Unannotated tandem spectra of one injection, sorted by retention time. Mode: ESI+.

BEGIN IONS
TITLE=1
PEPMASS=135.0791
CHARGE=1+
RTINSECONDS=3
84.0320 10
93.0449 100
94.0527 91
135.0793 61
END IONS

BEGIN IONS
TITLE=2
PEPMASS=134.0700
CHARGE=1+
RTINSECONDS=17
84.0320 11
93.0449 100
94.0526 82
134.0714 71
END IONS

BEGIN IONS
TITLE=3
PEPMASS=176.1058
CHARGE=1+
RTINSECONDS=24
82.0528 19
94.0527 12
95.0605 10
108.0683 13
134.0715 43
135.0793 100
136.0827 5
153.0898 5
176.1059 38
END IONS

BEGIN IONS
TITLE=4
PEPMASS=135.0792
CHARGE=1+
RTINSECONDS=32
84.0320 10
93.0449 100
94.0527 95
135.0793 64
END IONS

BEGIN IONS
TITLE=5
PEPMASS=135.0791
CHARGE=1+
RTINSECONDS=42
84.0320 9
93.0449 100
94.0527 98
135.0793 62
END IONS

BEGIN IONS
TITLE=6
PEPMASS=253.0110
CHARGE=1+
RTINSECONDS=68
58.9610 31
90.9769 29
99.9872 100
115.9642 12
117.9977 82
136.0083 85
154.0186 25
188.9684 32
211.9847 28
229.9953 35
END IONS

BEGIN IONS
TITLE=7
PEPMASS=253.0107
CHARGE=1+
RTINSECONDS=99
58.9610 45
90.9768 12
99.9871 100
115.9647 11
117.9979 70
136.0081 62
188.9684 37
206.9792 27
211.9842 36
229.9949 42
END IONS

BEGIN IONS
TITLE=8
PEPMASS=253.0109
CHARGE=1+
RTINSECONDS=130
58.9611 37
90.9767 14
99.9871 100
115.9642 11
117.9976 77
136.0082 83
154.0187 11
188.9682 32
211.9847 36
229.9949 37
END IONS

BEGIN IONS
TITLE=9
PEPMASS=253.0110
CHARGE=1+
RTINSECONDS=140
58.9610 35
90.9769 22
99.9871 100
117.9978 82
136.0082 79
154.0191 15
188.9692 13
206.9786 27
211.9831 44
229.9961 45
END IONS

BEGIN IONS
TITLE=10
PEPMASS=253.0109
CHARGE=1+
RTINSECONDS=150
58.9611 32
90.9768 13
99.9871 80
117.9977 74
136.0082 100
154.0197 28
188.9695 16
206.9803 12
211.9849 45
229.9961 37
END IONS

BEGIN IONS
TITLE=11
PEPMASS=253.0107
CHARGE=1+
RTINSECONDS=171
58.9611 31
90.9766 14
99.9870 91
117.9978 79
136.0083 100
154.0192 27
188.9686 26
206.9795 16
211.9843 41
229.9953 14
END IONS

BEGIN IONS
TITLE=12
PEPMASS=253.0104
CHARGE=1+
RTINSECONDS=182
58.9609 30
99.9871 67
116.0020 9
117.9979 71
136.0082 100
154.0185 26
188.9677 9
206.9788 10
211.9839 39
229.9955 35
END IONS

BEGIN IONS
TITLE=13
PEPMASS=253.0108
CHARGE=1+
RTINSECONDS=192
58.9610 26
99.9870 100
116.0019 10
117.9979 70
136.0082 92
154.0193 27
188.9685 28
206.9792 23
211.9844 32
229.9939 52
END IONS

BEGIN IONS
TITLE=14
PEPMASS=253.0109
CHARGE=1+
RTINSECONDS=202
58.9610 36
97.9913 10
99.9870 100
117.9978 77
136.0082 90
154.0183 25
188.9681 24
206.9789 15
211.9847 24
229.9942 43
END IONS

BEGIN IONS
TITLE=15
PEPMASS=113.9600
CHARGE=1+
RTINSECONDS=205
55.9350 13
71.0295 58
72.9375 100
79.0545 4
80.0346 12
90.9478 42
91.0012 5
96.0809 14
108.9584 7
END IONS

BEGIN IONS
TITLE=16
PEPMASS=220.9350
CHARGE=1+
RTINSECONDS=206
90.9767 100
98.9664 4
174.9851 36
198.0020 14
END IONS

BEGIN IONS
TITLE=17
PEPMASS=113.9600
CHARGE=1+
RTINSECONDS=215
55.9349 18
71.0295 69
72.9375 100
79.0545 5
80.0345 14
90.9478 43
91.0010 7
96.0809 19
108.9585 10
113.9639 12
END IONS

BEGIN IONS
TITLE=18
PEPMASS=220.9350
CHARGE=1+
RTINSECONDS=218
90.9768 100
174.9850 48
198.0015 16
END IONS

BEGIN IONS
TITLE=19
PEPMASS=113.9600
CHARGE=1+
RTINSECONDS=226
55.9350 17
71.0295 79
72.9375 100
80.0346 17
90.0009 6
90.9478 45
91.0010 10
96.0809 18
108.9584 9
113.9639 14
END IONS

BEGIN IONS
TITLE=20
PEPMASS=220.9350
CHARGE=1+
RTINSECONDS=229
84.9600 6
90.9768 100
174.9852 55
198.0019 16
198.9854 6
END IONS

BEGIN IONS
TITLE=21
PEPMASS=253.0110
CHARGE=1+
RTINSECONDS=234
58.9610 30
99.9872 70
115.9638 13
117.9976 59
136.0083 100
154.0188 15
188.9690 17
206.9792 16
211.9848 34
229.9953 36
END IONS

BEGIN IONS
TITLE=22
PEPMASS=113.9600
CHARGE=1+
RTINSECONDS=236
55.9350 18
71.0295 91
72.9375 100
80.0347 20
90.0009 7
90.9478 47
91.0012 8
96.0809 16
108.9586 10
113.9639 14
END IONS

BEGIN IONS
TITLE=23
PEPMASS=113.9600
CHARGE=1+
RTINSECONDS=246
55.9349 16
71.0295 61
72.9375 100
79.0545 5
80.0346 13
90.9478 42
91.0013 9
96.0809 14
108.9584 9
END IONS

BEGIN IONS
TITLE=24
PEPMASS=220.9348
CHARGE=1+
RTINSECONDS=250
90.9768 100
174.9849 33
198.0008 19
END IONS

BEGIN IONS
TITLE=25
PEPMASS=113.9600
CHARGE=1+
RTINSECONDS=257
55.9349 17
62.0243 5
71.0295 95
72.9375 100
80.0347 19
90.9478 43
91.0010 9
96.0810 14
108.9585 7
113.9638 12
END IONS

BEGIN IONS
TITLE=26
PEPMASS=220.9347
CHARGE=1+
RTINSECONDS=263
90.9768 100
174.9854 49
198.0014 17
END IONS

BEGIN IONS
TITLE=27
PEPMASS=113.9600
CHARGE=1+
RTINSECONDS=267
55.9349 15
71.0294 79
72.9374 100
80.0347 18
90.0009 7
90.9478 35
91.0009 9
96.0809 16
108.9586 7
113.9636 11
END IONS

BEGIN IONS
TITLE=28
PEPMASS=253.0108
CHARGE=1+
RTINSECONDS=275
58.9609 27
99.9870 66
115.9642 12
117.9974 53
136.0083 100
154.0187 31
188.9691 13
206.9790 15
211.9844 30
229.9946 39
END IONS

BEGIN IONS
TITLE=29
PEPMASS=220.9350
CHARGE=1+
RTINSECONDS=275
84.9602 5
90.9767 100
114.0835 4
174.9851 30
198.0009 14
END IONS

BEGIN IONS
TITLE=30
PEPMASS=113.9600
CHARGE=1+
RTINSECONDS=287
55.9350 19
71.0295 100
72.9375 93
80.0347 21
90.0008 7
90.9478 41
91.0011 13
96.0808 15
108.9588 8
113.9639 13
END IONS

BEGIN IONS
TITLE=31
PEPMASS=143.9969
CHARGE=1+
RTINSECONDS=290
56.9653 7
70.0129 10
79.0181 49
84.9599 100
88.0233 26
102.9704 22
120.0237 9
120.9809 8
121.9663 19
122.0194 73
END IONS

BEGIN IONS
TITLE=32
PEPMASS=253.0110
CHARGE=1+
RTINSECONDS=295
58.9610 27
90.9769 9
99.9870 60
115.9643 12
117.9978 71
136.0083 100
154.0188 15
188.9688 13
211.9847 31
229.9954 27
END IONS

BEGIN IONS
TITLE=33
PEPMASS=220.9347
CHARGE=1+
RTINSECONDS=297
90.9768 100
174.9848 39
198.0012 17
END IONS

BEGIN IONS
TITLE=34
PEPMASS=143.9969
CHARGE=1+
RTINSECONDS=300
56.9653 7
70.0129 8
79.0181 50
84.9599 100
88.0232 23
102.9703 19
120.0237 10
120.9809 8
121.9662 20
122.0193 74
END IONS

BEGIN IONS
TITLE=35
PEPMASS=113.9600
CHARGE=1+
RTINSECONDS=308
55.9349 14
71.0295 100
72.9375 84
80.0347 21
90.0009 6
90.9478 37
91.0009 11
96.0810 15
108.9585 6
113.9637 12
END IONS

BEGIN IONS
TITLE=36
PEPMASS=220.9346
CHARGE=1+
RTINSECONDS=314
90.9767 100
174.9848 38
179.9896 5
198.0013 20
END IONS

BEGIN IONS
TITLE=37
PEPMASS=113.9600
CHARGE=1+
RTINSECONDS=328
55.9349 14
71.0294 100
72.9375 87
80.0347 16
90.0009 7
90.9478 35
91.0011 15
96.0809 15
108.9586 9
113.9639 9
END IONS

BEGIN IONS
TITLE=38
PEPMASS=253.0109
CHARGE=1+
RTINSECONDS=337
58.9610 38
90.9768 14
99.9870 76
115.9641 29
117.9976 70
136.0084 100
154.0191 30
206.9794 14
211.9843 33
229.9957 33
END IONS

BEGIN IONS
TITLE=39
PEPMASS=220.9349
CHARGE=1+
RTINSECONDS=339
90.9768 100
174.9851 37
198.0012 15
END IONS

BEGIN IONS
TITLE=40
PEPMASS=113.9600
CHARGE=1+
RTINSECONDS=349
55.9349 12
71.0294 100
72.9375 74
80.0346 15
90.0007 9
90.9478 27
91.0010 13
96.0809 13
108.9584 5
113.9638 8
END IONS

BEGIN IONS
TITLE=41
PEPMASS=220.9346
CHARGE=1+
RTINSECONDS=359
90.9768 100
174.9852 34
198.0005 21
END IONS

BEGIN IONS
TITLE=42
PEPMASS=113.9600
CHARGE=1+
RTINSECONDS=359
55.9349 11
71.0294 100
72.9374 76
80.0346 22
90.0008 12
90.9477 35
91.0010 18
96.0808 15
108.9586 6
113.9637 12
END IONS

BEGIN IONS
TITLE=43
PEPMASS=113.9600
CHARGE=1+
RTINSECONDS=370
55.9349 12
71.0294 100
72.9375 57
80.0346 20
90.0007 6
90.9478 27
91.0010 16
96.0808 9
99.0059 6
113.9638 9
END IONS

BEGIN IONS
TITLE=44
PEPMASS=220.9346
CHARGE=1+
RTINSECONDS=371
90.9767 100
174.9854 41
198.0010 17
END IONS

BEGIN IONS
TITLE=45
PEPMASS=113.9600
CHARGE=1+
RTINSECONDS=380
55.9349 12
71.0294 100
72.9374 63
80.0346 25
90.0007 11
90.9477 24
91.0010 15
96.0808 12
99.0061 7
113.9636 7
END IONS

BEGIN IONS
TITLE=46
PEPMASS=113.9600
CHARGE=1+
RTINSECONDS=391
55.9349 12
71.0295 100
72.9374 55
80.0346 20
90.0008 7
90.9477 25
91.0011 12
96.0811 11
99.0061 4
113.9638 9
END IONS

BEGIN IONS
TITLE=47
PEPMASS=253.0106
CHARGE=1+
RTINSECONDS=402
58.9609 26
97.9910 11
99.9870 45
115.9640 27
117.9975 61
136.0083 100
154.0192 27
206.9783 11
211.9841 29
229.9942 17
END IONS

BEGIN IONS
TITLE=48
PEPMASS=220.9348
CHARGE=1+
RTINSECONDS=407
90.9767 100
174.9853 25
198.0009 19
END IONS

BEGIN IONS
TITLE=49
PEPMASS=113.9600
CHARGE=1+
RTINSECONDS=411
55.9349 11
71.0294 100
72.9375 58
80.0346 16
90.0008 8
90.9478 23
91.0011 21
96.0807 11
99.0062 7
113.9639 6
END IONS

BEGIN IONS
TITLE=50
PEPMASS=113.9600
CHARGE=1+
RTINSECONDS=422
55.9350 14
71.0295 100
72.9375 54
80.0346 20
90.0009 9
90.9479 23
91.0010 17
96.0809 12
99.0061 6
113.9639 10
END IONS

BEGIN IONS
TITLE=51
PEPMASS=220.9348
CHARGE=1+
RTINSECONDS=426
84.9597 5
90.9768 100
161.0610 4
174.9850 24
198.0017 18
END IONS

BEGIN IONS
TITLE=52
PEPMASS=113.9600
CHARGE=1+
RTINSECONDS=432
55.9349 12
71.0294 100
72.9374 48
80.0346 20
90.0009 11
90.9478 24
91.0010 14
96.0809 12
99.0061 6
113.9637 7
END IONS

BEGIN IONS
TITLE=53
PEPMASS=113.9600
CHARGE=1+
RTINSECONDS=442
55.9349 8
71.0294 100
72.9374 38
80.0346 23
90.0007 8
90.9478 16
91.0009 12
96.0807 9
99.0058 5
113.9637 5
END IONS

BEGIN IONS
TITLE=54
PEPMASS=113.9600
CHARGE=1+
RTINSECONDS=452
55.9349 9
62.0243 5
71.0294 100
72.9374 44
80.0345 21
90.0008 14
90.9478 22
91.0010 16
91.9997 5
96.0809 13
END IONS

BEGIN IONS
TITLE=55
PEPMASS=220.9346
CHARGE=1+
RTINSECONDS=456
84.9597 6
90.9767 100
115.1570 5
155.8514 5
174.9852 29
198.0014 11
204.0939 4
END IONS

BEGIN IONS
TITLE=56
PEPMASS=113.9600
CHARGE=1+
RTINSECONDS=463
55.9349 11
62.0244 5
71.0294 100
72.9375 45
80.0346 22
90.0008 10
90.9478 21
91.0011 17
96.0809 11
99.0062 9
END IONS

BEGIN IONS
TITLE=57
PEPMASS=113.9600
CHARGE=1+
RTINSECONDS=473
55.9349 11
62.0243 6
71.0294 100
72.9374 39
80.0346 24
90.0007 11
90.9477 19
91.0010 19
96.0810 12
99.0059 5
END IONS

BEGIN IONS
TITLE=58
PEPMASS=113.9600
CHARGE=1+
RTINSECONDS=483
55.9350 12
71.0295 100
72.9375 44
80.0347 22
90.0009 10
90.9478 19
91.0011 20
96.0808 12
99.0063 6
113.9636 7
END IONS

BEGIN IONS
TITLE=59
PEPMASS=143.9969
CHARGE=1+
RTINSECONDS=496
56.9653 10
70.0129 18
79.0181 100
84.9599 55
85.0398 5
88.0233 47
102.9704 11
116.9720 4
121.9663 20
122.0194 43
END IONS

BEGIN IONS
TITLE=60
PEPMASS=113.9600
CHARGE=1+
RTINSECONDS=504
55.9350 8
71.0295 100
72.9375 31
80.0346 20
90.0008 13
90.9478 13
91.0010 16
96.0811 9
99.0061 6
113.9636 6
END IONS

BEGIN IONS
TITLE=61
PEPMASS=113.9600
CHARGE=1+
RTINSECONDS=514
55.9350 9
71.0295 100
71.9296 6
72.9375 32
80.0346 17
90.0009 12
90.9479 14
91.0011 17
96.0810 11
99.0063 6
END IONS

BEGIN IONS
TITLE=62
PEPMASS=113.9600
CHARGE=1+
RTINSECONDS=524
55.9349 10
71.0294 100
71.9297 6
72.9374 33
80.0346 20
90.0008 10
90.9477 14
91.0010 19
96.0809 10
99.0061 8
END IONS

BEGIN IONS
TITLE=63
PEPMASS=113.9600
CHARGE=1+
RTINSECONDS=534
55.9349 10
71.0294 100
72.9375 34
80.0346 19
90.0009 13
90.9477 14
91.0010 17
96.0807 12
99.0060 8
100.0060 8
END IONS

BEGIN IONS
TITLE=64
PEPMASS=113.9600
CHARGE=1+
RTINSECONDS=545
55.9349 8
71.0294 100
71.9295 6
72.9375 25
80.0346 20
90.0007 10
90.9477 12
91.0010 22
96.0809 9
99.0063 6
END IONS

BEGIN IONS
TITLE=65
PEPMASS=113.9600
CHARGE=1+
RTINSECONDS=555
55.9349 9
71.0294 100
71.9296 5
72.9374 31
80.0345 21
90.0008 11
90.9478 10
91.0010 21
96.0807 7
100.0061 6
END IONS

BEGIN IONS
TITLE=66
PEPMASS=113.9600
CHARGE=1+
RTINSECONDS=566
55.9349 8
71.0294 100
72.9374 28
80.0346 19
90.0009 15
90.9477 12
91.0010 19
96.0809 7
99.0061 8
100.0060 6
END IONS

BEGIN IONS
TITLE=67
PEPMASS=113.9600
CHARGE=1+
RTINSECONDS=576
55.9349 10
71.0295 100
72.9375 28
80.0346 17
90.0007 13
90.9478 10
91.0009 17
96.0810 8
99.0061 8
100.0061 6
END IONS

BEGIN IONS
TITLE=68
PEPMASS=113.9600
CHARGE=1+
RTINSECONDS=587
55.9349 8
62.0242 7
71.0294 100
72.9374 24
80.0346 20
90.0008 13
90.9477 12
91.0009 23
96.0809 7
99.0058 7
END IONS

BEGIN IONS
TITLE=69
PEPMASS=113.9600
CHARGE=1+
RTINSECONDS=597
55.9349 7
71.0294 100
72.9374 25
80.0346 19
90.0009 12
90.9478 9
91.0010 20
96.0808 7
99.0061 8
100.0059 7
END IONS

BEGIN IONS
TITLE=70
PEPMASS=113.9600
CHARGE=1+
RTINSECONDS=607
55.9350 6
62.0243 5
71.0294 100
72.9374 21
80.0346 21
90.0008 13
90.9478 8
91.0010 20
96.0808 7
99.0061 8
END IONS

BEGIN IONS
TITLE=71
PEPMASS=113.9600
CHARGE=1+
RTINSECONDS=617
55.9350 7
71.0295 100
72.9375 22
80.0346 19
90.0009 14
90.9480 10
91.0010 21
96.0807 6
99.0062 9
100.0061 4
END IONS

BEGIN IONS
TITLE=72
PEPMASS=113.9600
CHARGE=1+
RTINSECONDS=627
55.9348 7
71.0294 100
71.9296 7
72.9374 25
80.0346 17
90.0008 14
90.9478 12
91.0009 19
96.0807 6
99.0064 8
END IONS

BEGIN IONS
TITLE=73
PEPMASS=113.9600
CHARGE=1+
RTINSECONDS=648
55.9349 9
62.0241 6
71.0295 100
72.9375 18
80.0346 18
90.0009 12
90.9478 6
91.0009 21
96.0809 7
99.0062 9
END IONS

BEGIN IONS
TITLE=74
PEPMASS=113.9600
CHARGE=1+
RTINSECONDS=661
55.9349 6
62.0243 5
71.0295 100
72.9375 15
80.0347 18
90.0008 12
90.9477 7
91.0010 20
99.0063 7
100.0059 6
END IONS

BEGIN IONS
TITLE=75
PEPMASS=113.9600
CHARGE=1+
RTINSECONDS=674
55.9349 7
71.0295 100
72.9375 18
80.0346 20
90.0010 18
90.9478 9
91.0010 23
96.0810 6
99.0061 12
100.0060 6
END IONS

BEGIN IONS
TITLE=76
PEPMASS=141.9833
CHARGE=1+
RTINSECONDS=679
56.9654 7
70.0130 18
79.0182 100
88.0233 47
113.9637 6
118.9677 8
END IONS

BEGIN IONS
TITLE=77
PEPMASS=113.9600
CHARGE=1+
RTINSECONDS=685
55.9349 7
71.0295 100
71.9297 5
72.9375 17
80.0346 18
90.0008 16
90.9477 6
91.0010 21
99.0061 10
100.0060 5
END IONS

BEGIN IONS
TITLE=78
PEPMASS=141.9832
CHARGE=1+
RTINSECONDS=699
56.9653 6
70.0129 17
79.0182 100
88.0233 50
113.9639 7
118.9676 8
END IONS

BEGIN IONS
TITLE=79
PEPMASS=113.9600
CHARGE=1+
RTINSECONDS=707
55.9349 7
71.0295 100
71.9297 6
72.9375 19
80.0347 19
90.0009 17
90.9480 7
91.0011 22
99.0061 10
100.0061 6
END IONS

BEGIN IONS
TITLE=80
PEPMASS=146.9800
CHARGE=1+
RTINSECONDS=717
64.9277 17
84.9600 13
105.9540 9
123.9645 100
124.0151 41
142.0258 5
146.9804 4
END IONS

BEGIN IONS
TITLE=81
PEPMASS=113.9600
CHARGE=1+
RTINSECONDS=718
55.9349 7
71.0295 100
71.9296 7
72.9375 21
80.0346 22
90.0009 21
90.9477 10
91.0010 31
99.0062 13
100.0061 8
END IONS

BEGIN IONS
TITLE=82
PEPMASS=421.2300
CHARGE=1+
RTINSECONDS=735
70.9955 9
80.9480 9
109.8621 7
146.9821 33
221.0560 12
321.1451 37
321.2083 8
330.7584 7
339.2221 12
421.2324 100
END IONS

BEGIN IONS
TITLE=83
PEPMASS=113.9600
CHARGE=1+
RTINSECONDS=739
55.9349 7
71.0294 100
71.9297 6
72.9374 21
80.0346 23
90.0009 19
90.9476 8
91.0009 23
99.0061 9
100.0060 6
END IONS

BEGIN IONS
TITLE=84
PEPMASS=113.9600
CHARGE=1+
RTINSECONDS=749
55.9350 6
71.0295 100
71.9297 7
72.9375 20
80.0346 20
90.0009 16
90.9478 10
91.0010 21
99.0062 9
100.0061 5
END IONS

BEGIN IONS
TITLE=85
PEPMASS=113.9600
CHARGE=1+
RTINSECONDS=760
62.0242 6
71.0295 100
71.9297 6
72.9375 26
80.0347 19
90.0008 21
90.9477 10
91.0010 24
99.0061 11
100.0060 7
END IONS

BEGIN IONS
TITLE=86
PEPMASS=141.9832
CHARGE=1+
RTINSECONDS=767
56.9653 6
70.0130 18
79.0182 100
88.0233 47
113.9638 8
118.9675 8
END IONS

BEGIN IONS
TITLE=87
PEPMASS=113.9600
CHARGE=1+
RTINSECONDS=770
55.9349 5
71.0294 100
71.9297 8
72.9375 26
80.0346 23
90.0008 23
90.9478 10
91.0010 30
99.0061 17
100.0059 9
END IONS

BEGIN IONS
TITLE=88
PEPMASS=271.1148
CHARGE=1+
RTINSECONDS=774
51.0326 5
56.9660 7
64.9435 7
74.0312 6
116.9698 7
150.8767 6
192.9105 11
271.1157 100
END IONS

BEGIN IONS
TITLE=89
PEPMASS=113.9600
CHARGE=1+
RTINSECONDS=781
62.0242 5
71.0294 100
71.9298 7
72.9375 24
80.0346 21
90.0009 16
90.9478 7
91.0009 25
99.0062 13
100.0061 7
END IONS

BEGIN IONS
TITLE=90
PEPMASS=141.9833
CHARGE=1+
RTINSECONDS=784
56.9653 6
70.0129 18
79.0181 100
88.0233 52
113.9639 9
118.9675 11
END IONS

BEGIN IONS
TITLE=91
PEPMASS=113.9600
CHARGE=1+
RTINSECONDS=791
55.9349 5
71.0294 100
71.9296 5
72.9374 21
80.0346 22
90.0009 21
90.9478 9
91.0010 25
99.0061 12
100.0059 9
END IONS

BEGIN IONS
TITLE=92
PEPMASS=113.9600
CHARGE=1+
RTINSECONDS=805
62.0243 5
71.0295 100
71.9297 7
72.9375 24
80.0346 21
90.0008 21
90.9477 9
91.0010 24
99.0061 13
100.0060 8
END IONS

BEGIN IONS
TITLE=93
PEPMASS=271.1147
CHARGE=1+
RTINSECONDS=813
225.1096 7
271.1158 100
END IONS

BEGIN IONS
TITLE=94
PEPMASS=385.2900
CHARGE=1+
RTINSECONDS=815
56.0810 2
59.0499 3
184.0734 12
222.2198 3
250.0580 2
252.8569 2
385.2935 100
END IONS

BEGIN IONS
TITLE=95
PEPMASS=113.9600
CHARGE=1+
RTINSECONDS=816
55.9349 6
71.0295 100
71.9297 7
72.9375 23
80.0347 21
90.0009 21
90.9478 9
91.0009 29
99.0061 13
100.0058 9
END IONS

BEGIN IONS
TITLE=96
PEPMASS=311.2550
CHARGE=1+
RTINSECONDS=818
130.0117 7
212.8391 7
288.9260 10
307.0429 7
311.2547 100
END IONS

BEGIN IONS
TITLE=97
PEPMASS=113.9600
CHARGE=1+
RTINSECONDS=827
62.0242 4
71.0295 100
71.9297 7
72.9375 21
80.0346 24
90.0009 24
90.9478 9
91.0009 28
99.0061 13
100.0061 9
END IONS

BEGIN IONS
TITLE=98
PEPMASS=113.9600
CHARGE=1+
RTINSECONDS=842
62.0243 5
71.0295 100
71.9297 6
72.9375 19
80.0347 20
90.0009 25
90.9477 7
91.0009 24
99.0061 16
100.0060 9
END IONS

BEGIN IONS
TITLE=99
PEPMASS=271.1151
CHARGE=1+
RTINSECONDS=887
54.0667 4
60.0449 10
84.9595 10
118.1106 5
162.0669 6
233.8080 6
248.9019 11
271.1147 100
END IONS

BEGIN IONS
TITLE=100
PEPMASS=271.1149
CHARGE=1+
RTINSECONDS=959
121.9335 5
148.0872 5
225.1098 6
271.1152 100
END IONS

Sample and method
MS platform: Q-Exactive plus
Run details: method: MS1 resolution 17K, TOP8; run type: blank
Study: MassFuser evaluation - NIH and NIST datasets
